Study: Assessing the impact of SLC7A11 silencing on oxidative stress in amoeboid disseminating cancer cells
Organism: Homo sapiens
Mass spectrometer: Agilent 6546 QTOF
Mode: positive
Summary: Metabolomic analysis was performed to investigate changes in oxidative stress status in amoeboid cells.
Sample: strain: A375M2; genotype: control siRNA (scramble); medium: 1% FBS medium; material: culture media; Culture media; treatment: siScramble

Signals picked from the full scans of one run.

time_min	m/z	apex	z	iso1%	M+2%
3.00	158.963	7.0e3	-	-	-
3.02	427.149	3.3e4	-	-	-
3.02	186.911	1.8e4	-	-	-
3.02	164.929	1.7e4	-	-	-
3.02	527.247	1.3e4	-	-	-
3.02	248.882	8.4e3	-	-	-
3.03	216.921	8.7e3	-	-	-
3.13	582.270	2.8e4	1	22	15
3.13	600.280	1.1e4	-	-	-
3.15	189.159	6.3e3	-	-	-
3.17	219.082	4.0e4	-	-	-
3.17	280.090	3.0e4	1	10	-
3.17	221.017	1.0e4	-	-	-
3.17	200.040	9.2e3	-	-	-
3.17	359.090	7.5e3	-	-	-
3.18	197.099	8.7e3	-	-	-
3.18	207.013	8.5e3	-	-	-
3.20	164.028	2.6e4	-	-	-
3.20	104.992	8.1e3	-	-	-
3.22	261.087	3.4e4	1	9	-
3.22	175.118	1.7e4	1	14	-
3.22	169.057	8.5e3	-	-	-
3.22	130.097	6.2e3	-	-	-
3.25	239.105	6.9e3	-	-	-
3.28	205.067	2.1e4	1	9	-
3.30	140.067	3.2e4	-	-	-
3.30	271.963	5.6e3	-	-	-
3.32	685.278	3.1e4	1	21	12
3.32	510.195	1.3e4	1	25	-
3.32	263.145	1.3e4	-	-	-
3.32	214.005	1.2e4	-	-	-
3.32	707.260	1.1e4	1	23	15
3.32	686.279	1.1e4	1	26	-
3.32	176.091	7.6e3	-	-	-
3.33	192.023	6.1e3	-	-	-
3.33	435.055	5.8e3	1	19	47
3.37	137.070	3.0e4	1	10	-
3.37	102.091	1.3e4	-	-	-
3.37	332.093	6.8e3	-	-	-
3.37	354.075	6.1e3	-	-	-
3.38	103.038	1.5e4	-	-	-
3.40	265.110	2.6e4	1	22	4
3.40	203.014	2.1e4	1	9	-
3.40	112.021	1.8e4	-	-	-
3.40	126.036	1.6e4	-	-	-
3.40	181.032	7.3e3	-	-	-
3.40	224.084	6.9e3	-	-	-
3.42	306.060	9.2e3	-	-	-
3.42	328.042	8.6e3	-	-	-
3.42	381.077	7.1e3	-	-	-
3.43	423.062	9.0e3	-	-	-
3.45	383.114	3.5e4	1	17	-
3.45	129.065	1.0e4	-	-	-
3.45	316.110	1.0e4	-	-	-
3.45	312.951	6.8e3	-	-	-
3.45	138.906	6.2e3	-	-	-
3.47	136.047	3.4e4	1	8	25
3.47	256.819	1.5e4	-	-	-
3.47	254.822	8.8e3	-	-	-
3.47	164.929	8.4e3	-	-	-
3.47	258.816	5.7e3	-	-	-
3.48	219.025	1.0e4	-	-	-
3.48	160.096	8.2e3	-	-	-
3.50	154.058	3.8e4	-	-	-
3.50	191.039	2.4e4	-	-	-
3.50	244.078	9.9e3	-	-	-
3.50	176.040	9.4e3	-	-	-
3.50	170.032	9.1e3	-	-	-
3.50	164.029	8.8e3	-	-	-
3.50	160.033	6.7e3	-	-	-
3.52	298.099	1.6e4	-	-	-
3.52	342.063	1.5e4	-	-	-
3.52	320.081	1.2e4	-	-	-
3.52	197.128	1.1e4	-	-	-
3.52	158.996	7.6e3	-	-	-
3.53	493.038	3.4e4	1	20	-
3.53	515.020	2.7e4	-	-	-
3.53	357.248	9.3e3	-	-	-
3.53	509.006	6.6e3	-	-	-
3.55	298.051	3.3e4	-	-	-
3.55	130.049	2.3e4	-	-	-
3.55	585.114	1.4e4	-	-	-
3.55	465.040	1.0e4	-	-	-
3.55	335.093	7.9e3	-	-	-
3.55	304.045	7.4e3	-	-	-
3.55	177.032	7.1e3	-	-	-
3.55	543.130	6.8e3	-	-	-
3.55	487.025	6.2e3	-	-	-
3.55	324.116	6.0e3	-	-	-
3.55	133.096	5.9e3	-	-	-
3.57	141.065	3.6e4	-	-	-
3.57	123.055	1.7e4	-	-	-
3.57	171.075	1.6e4	-	-	-
3.57	148.132	1.6e4	-	-	-
3.57	352.061	1.6e4	-	-	-
3.57	264.052	1.3e4	-	-	-
3.57	189.072	1.0e4	-	-	-
3.57	820.289	1.0e4	1	51	-
3.57	242.076	9.6e3	-	-	-
3.57	115.086	5.6e3	-	-	-
3.58	229.117	4.1e4	-	-	-
3.58	150.077	3.5e4	-	-	-
3.58	139.097	3.3e4	-	-	-
3.58	352.159	3.2e4	1	19	-
3.58	156.076	3.1e4	-	-	-
3.58	286.175	3.0e4	1	19	-
3.58	100.075	2.9e4	-	-	-
3.58	689.207	2.5e4	1	32	-
3.58	150.054	2.5e4	-	-	-
3.58	112.075	2.2e4	-	-	-
3.58	136.075	1.8e4	1	14	-
3.58	155.080	1.4e4	-	-	-
3.58	370.152	1.3e4	1	20	-
3.58	244.164	1.2e4	-	-	-
3.58	122.059	1.2e4	-	-	-
3.58	277.114	1.1e4	-	-	-
3.58	127.122	1.1e4	-	-	-
3.58	237.133	1.1e4	-	-	-
3.58	776.326	1.1e4	1	49	-
3.58	132.065	1.1e4	-	-	-
3.58	154.086	1.0e4	-	-	-
3.58	125.070	1.0e4	-	-	-
3.58	128.070	9.9e3	-	-	-
3.58	374.142	9.3e3	-	-	-
3.58	197.088	8.8e3	-	-	-
3.58	138.090	8.8e3	-	-	-
3.58	1175.365	8.6e3	-	-	-
3.58	351.157	8.3e3	-	-	-
3.58	101.059	8.2e3	-	-	-
3.58	1013.313	8.1e3	1	52	-
3.58	126.090	8.1e3	-	-	-
3.58	249.119	7.9e3	-	-	-
3.58	543.311	7.5e3	-	-	-
3.58	102.054	7.5e3	-	-	-
3.58	127.086	7.3e3	-	-	-
3.58	173.127	7.2e3	-	-	-
3.58	244.091	7.1e3	-	-	-
3.58	113.059	7.0e3	-	-	-
3.58	266.074	6.9e3	-	-	-
3.58	450.206	6.7e3	-	-	-
3.58	313.221	6.4e3	-	-	-
3.58	171.112	5.6e3	-	-	-
3.60	258.143	3.5e4	1	13	-
3.60	235.117	2.5e4	1	15	-
3.60	143.081	2.4e4	-	-	-
3.60	126.065	2.2e4	-	-	-
3.60	581.257	2.0e4	1	33	-
3.60	565.291	1.8e4	1	27	-
3.60	102.091	1.6e4	-	-	-
3.60	110.096	1.2e4	-	-	-
3.60	613.157	1.2e4	-	-	-
3.60	156.101	1.1e4	-	-	-
3.60	288.201	1.0e4	-	-	-
3.60	237.122	7.9e3	-	-	-
3.60	211.143	7.4e3	-	-	-
3.60	713.309	7.0e3	-	-	-
3.60	236.138	6.8e3	-	-	-
3.60	258.108	6.4e3	-	-	-
3.60	267.057	6.1e3	-	-	-
3.60	635.138	6.0e3	-	-	-
3.60	178.085	5.9e3	-	-	-
3.62	145.049	2.5e4	1	8	-
3.62	241.117	2.4e4	-	-	-
3.62	210.140	2.3e4	-	-	-
3.62	310.109	2.2e4	1	14	12
3.62	147.112	1.2e4	-	-	-
3.62	227.138	1.2e4	1	26	-
3.62	434.211	1.1e4	-	-	-
3.62	280.125	1.0e4	-	-	-
3.62	181.106	9.9e3	-	-	-
3.62	304.185	9.4e3	-	-	-
3.62	153.065	8.7e3	-	-	-
3.62	880.407	7.9e3	1	59	-
3.62	302.107	7.6e3	-	-	-
3.62	303.105	6.7e3	-	-	-
3.62	155.117	6.5e3	-	-	-
3.62	902.388	6.5e3	1	59	-
3.63	609.256	2.9e4	1	28	-
3.63	587.274	2.2e4	1	36	-
3.63	199.070	1.8e4	-	-	-
3.63	603.239	1.1e4	1	29	-
3.63	667.214	9.8e3	1	39	41
3.63	490.168	8.4e3	-	-	-
3.63	844.244	7.3e3	1	50	-
3.63	822.259	6.6e3	1	56	-
3.65	126.054	3.5e4	1	10	-
3.65	254.148	2.0e4	-	-	-
3.65	332.096	1.4e4	1	18	-
3.65	195.121	1.3e4	1	18	-
3.65	374.081	9.0e3	-	-	-
3.65	800.280	7.6e3	1	40	-
3.65	129.101	5.6e3	-	-	-
3.67	100.021	3.5e4	-	-	-
3.67	529.128	2.1e4	1	25	-
3.67	551.110	1.7e4	1	25	-
3.67	202.179	1.1e4	-	-	-
3.67	507.143	8.4e3	-	-	-
3.67	523.111	7.9e3	1	32	-
3.67	501.130	7.7e3	1	28	-
3.67	398.121	7.2e3	-	-	-
3.67	420.103	7.1e3	-	-	-
3.68	146.026	2.9e4	1	10	8
3.68	609.069	5.5e3	-	-	-
3.70	192.031	1.6e4	-	-	-
3.70	427.184	1.1e4	-	-	-
3.70	545.095	6.5e3	-	-	-
3.72	239.104	1.2e4	-	-	-
3.72	214.013	9.4e3	-	-	-
3.72	492.965	9.3e3	-	-	-
3.72	191.075	5.5e3	-	-	-
3.73	235.995	2.6e4	1	11	6
3.73	245.148	1.8e4	-	-	-
3.73	142.085	9.9e3	-	-	-
3.73	267.144	9.3e3	-	-	-
3.73	470.982	8.8e3	-	-	-
3.73	449.166	8.6e3	1	27	-
3.73	369.038	8.0e3	-	-	-
3.73	302.119	7.6e3	-	-	-
3.75	300.190	2.5e4	1	22	-
3.75	192.005	1.4e4	-	-	-
3.75	106.064	1.2e4	-	-	-
3.75	347.056	6.7e3	-	-	-
3.75	397.037	6.5e3	-	-	-
3.75	315.934	6.1e3	-	-	-
3.75	216.122	5.9e3	-	-	-
3.77	262.127	2.2e4	1	12	-
3.77	158.018	1.6e4	-	-	-
3.77	241.153	7.0e3	-	-	-
3.77	391.021	6.3e3	-	-	-
3.77	123.067	5.8e3	-	-	-
3.78	170.080	1.6e4	-	-	-
3.80	169.057	7.3e3	-	-	-
3.82	132.986	2.9e4	-	-	-
3.82	266.029	1.7e4	1	17	-
3.82	376.027	1.1e4	-	-	-
3.82	244.048	1.0e4	-	-	-
3.82	191.039	8.2e3	-	-	-
3.83	383.114	3.9e4	1	19	-
3.83	156.032	3.4e4	1	7	-
3.83	405.090	1.3e4	1	22	-
3.83	261.086	1.1e4	-	-	-
3.83	242.984	6.4e3	-	-	-
3.83	164.920	6.2e3	-	-	-
3.83	258.136	5.9e3	-	-	-
3.85	219.025	3.2e4	1	10	11
3.85	257.133	1.8e4	-	-	-
3.85	390.189	1.5e4	1	27	-
3.85	175.118	1.4e4	-	-	-
3.85	212.973	1.4e4	-	-	-
3.85	216.053	1.1e4	-	-	-
3.85	320.130	9.2e3	-	-	-
3.85	412.170	9.1e3	1	20	-
3.85	205.067	8.5e3	-	-	-
3.85	302.052	6.3e3	-	-	-
3.85	142.017	6.2e3	-	-	-
3.85	453.172	5.9e3	-	-	-
3.85	276.074	5.6e3	-	-	-
3.87	295.092	3.4e4	1	13	-
3.87	140.067	2.0e4	-	-	-
3.87	375.959	1.6e4	-	-	-
3.87	434.152	1.5e4	1	27	-
3.87	279.115	1.5e4	1	29	-
3.87	418.175	8.9e3	1	42	34
3.87	515.019	6.7e3	1	26	-
3.87	359.067	5.6e3	-	-	-
3.88	331.995	2.5e4	1	9	-
3.88	353.977	2.0e4	1	10	-
3.88	202.037	7.2e3	-	-	-
3.88	353.050	7.0e3	1	26	58
3.88	471.056	6.7e3	-	-	-
3.88	492.111	6.5e3	-	-	-
3.88	338.000	6.4e3	-	-	-
3.88	301.110	5.7e3	-	-	-
3.90	242.915	3.5e4	-	-	-
3.90	339.988	6.1e3	-	-	-
3.93	264.897	1.7e4	-	-	-
3.97	416.961	6.7e3	-	-	-
4.00	158.995	7.2e3	-	-	-
4.02	136.047	8.3e3	-	-	-
4.02	224.905	7.5e3	-	-	-
4.03	394.979	1.7e4	-	-	-
4.03	922.004	7.9e3	-	-	-
4.05	236.909	5.9e3	-	-	-
4.08	126.127	6.0e3	-	-	-
4.10	434.843	1.2e4	-	-	-
4.10	669.290	8.9e3	1	38	-
4.10	428.827	7.3e3	-	-	-
4.10	462.841	6.6e3	-	-	-
4.12	118.920	3.0e4	-	-	-
4.12	412.861	1.2e4	-	-	-
4.12	198.939	1.2e4	-	-	-
4.12	102.925	1.1e4	-	-	-
4.12	218.888	9.9e3	-	-	-
4.12	456.825	9.7e3	-	-	-
4.12	116.941	9.6e3	-	-	-
4.12	298.869	7.9e3	-	-	-
4.12	246.933	5.7e3	-	-	-
4.13	236.899	3.5e4	-	-	-
4.13	176.970	1.8e4	-	-	-
4.13	390.880	1.4e4	-	-	-
4.13	258.881	1.1e4	-	-	-
4.13	180.929	7.1e3	-	-	-
4.13	450.810	6.0e3	-	-	-
4.15	158.960	3.6e4	-	-	-
4.17	128.985	2.4e4	-	-	-
4.17	486.068	2.0e4	1	20	-
4.17	100.021	1.7e4	-	-	-
4.17	110.975	1.7e4	-	-	-
4.17	199.106	1.6e4	-	-	-
4.17	146.026	1.4e4	-	-	-
4.17	508.052	1.3e4	-	-	-
4.17	218.938	1.1e4	-	-	-
4.17	310.111	1.0e4	-	-	-
4.17	167.092	7.0e3	-	-	-
4.17	257.976	5.8e3	-	-	-
4.17	530.031	5.5e3	-	-	-
4.18	118.085	4.0e4	-	-	-
4.18	492.085	2.2e4	1	19	-
4.18	254.148	1.7e4	-	-	-
4.18	470.104	1.6e4	-	-	-
4.18	147.112	1.2e4	-	-	-
4.18	352.160	1.2e4	-	-	-
4.18	508.048	1.0e4	-	-	-
4.18	530.129	1.0e4	-	-	-
4.18	112.075	9.8e3	-	-	-
4.18	524.114	9.7e3	-	-	-
4.18	514.066	7.9e3	-	-	-
4.18	450.907	7.3e3	-	-	-
4.18	110.096	7.2e3	-	-	-
4.18	434.211	7.0e3	-	-	-
4.18	136.075	5.7e3	-	-	-
4.18	363.968	5.6e3	-	-	-
4.18	303.105	5.5e3	-	-	-
4.20	508.148	3.6e4	1	22	-
4.20	273.173	2.0e4	-	-	-
4.20	502.131	1.9e4	-	-	-
4.20	210.141	1.7e4	-	-	-
4.20	274.090	1.5e4	-	-	-
4.20	314.083	1.5e4	-	-	-
4.20	470.101	1.4e4	-	-	-
4.20	722.155	1.3e4	-	-	-
4.20	204.122	1.1e4	-	-	-
4.20	694.157	1.1e4	-	-	-
4.20	914.178	9.4e3	-	-	-
4.20	158.117	9.1e3	-	-	-
4.20	380.030	8.9e3	-	-	-
4.20	706.092	8.7e3	-	-	-
4.20	102.091	8.4e3	-	-	-
4.20	716.139	7.9e3	-	-	-
4.20	466.973	7.7e3	-	-	-
4.20	936.160	7.6e3	-	-	-
4.20	166.071	7.6e3	-	-	-
4.20	111.007	7.5e3	-	-	-
4.20	227.138	7.2e3	-	-	-
4.20	106.028	7.1e3	-	-	-
4.20	684.109	6.6e3	-	-	-
4.20	486.155	6.5e3	-	-	-
4.20	700.075	6.1e3	-	-	-
4.20	111.031	5.6e3	-	-	-
4.22	105.000	2.0e4	-	-	-
4.22	637.012	1.6e4	-	-	-
4.22	615.031	1.3e4	-	-	-
4.22	472.985	1.3e4	-	-	-
4.22	851.020	9.2e3	-	-	-
4.22	105.036	6.2e3	-	-	-
4.23	107.072	3.6e4	-	-	-
4.23	229.153	3.2e4	1	16	-
4.23	137.046	3.0e4	-	-	-
4.23	444.987	2.9e4	1	17	-
4.23	122.059	2.5e4	-	-	-
4.23	153.081	1.8e4	-	-	-
4.23	108.044	1.7e4	-	-	-
4.23	258.978	1.6e4	-	-	-
4.23	665.011	1.3e4	1	32	-
4.23	407.029	1.3e4	-	-	-
4.23	658.995	1.3e4	-	-	-
4.23	202.179	1.2e4	-	-	-
4.23	412.958	1.2e4	-	-	-
4.23	643.025	1.1e4	-	-	-
4.23	153.040	1.0e4	-	-	-
4.23	429.010	1.0e4	1	26	-
4.23	873.004	9.9e3	-	-	-
4.23	620.949	9.7e3	-	-	-
4.23	857.034	9.6e3	-	-	-
4.23	252.970	8.8e3	-	-	-
4.23	294.099	8.5e3	-	-	-
4.23	834.956	7.0e3	-	-	-
4.23	879.018	6.4e3	-	-	-
4.23	138.065	6.0e3	-	-	-
4.23	680.979	5.8e3	-	-	-
4.25	406.943	3.7e4	1	9	-
4.25	428.924	2.0e4	-	-	-
4.25	434.941	1.9e4	-	-	-
4.25	245.148	1.8e4	-	-	-
4.25	552.048	1.7e4	-	-	-
4.25	158.128	1.3e4	-	-	-
4.25	456.923	1.3e4	-	-	-
4.25	154.968	1.2e4	-	-	-
4.25	109.051	9.7e3	-	-	-
4.25	642.931	9.3e3	-	-	-
